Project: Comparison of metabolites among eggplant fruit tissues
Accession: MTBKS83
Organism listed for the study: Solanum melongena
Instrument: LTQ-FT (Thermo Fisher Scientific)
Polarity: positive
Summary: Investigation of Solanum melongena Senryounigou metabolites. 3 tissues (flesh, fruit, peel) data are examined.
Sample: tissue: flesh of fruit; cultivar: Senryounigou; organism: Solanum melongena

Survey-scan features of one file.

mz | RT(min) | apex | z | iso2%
235.180 | 50.58 | 1.3e4 | 1 | -
834.540 | 50.72 | 5.9e3 | - | -
1133.745 | 50.77 | 9.1e3 | - | -
235.180 | 51.34 | 1.7e4 | 1 | -
378.035 | 51.34 | 1.5e4 | 1 | 9
778.538 | 51.34 | 4.3e3 | - | -
235.180 | 52.21 | 1.3e4 | - | -
1102.700 | 52.40 | 1.0e4 | 1 | -
235.180 | 52.85 | 1.1e4 | - | -
1102.719 | 53.14 | 3.5e3 | - | -
235.181 | 53.74 | 9.3e3 | 1 | -
897.628 | 53.94 | 5.4e3 | 1 | -
282.279 | 54.09 | 9.2e3 | 1 | -
235.180 | 54.68 | 1.0e4 | - | -
885.553 | 54.68 | 3.9e3 | 1 | -
714.552 | 54.73 | 1.3e4 | 1 | 13
1102.716 | 54.73 | 3.6e3 | - | -
613.483 | 54.97 | 8.6e3 | 1 | -
792.563 | 54.97 | 5.2e3 | 1 | 18
1101.713 | 55.02 | 4.9e3 | - | -
628.195 | 55.17 | 4.4e3 | 1 | 33
1124.710 | 55.32 | 3.6e3 | 1 | -
235.180 | 55.47 | 9.7e3 | - | -
1101.712 | 55.52 | 3.7e3 | - | -
1123.757 | 55.72 | 3.0e3 | 1 | -
1123.676 | 55.87 | 1.9e4 | 1 | -
871.574 | 56.53 | 1.2e4 | 1 | 24
1125.683 | 56.53 | 4.4e3 | - | -
714.552 | 56.58 | 1.2e4 | 1 | 15
1139.653 | 56.63 | 3.1e4 | 1 | 24
1132.740 | 56.63 | 1.8e4 | 1 | 32
1139.615 | 56.63 | 6.3e3 | 1 | -
570.326 | 56.68 | 3.1e3 | - | -
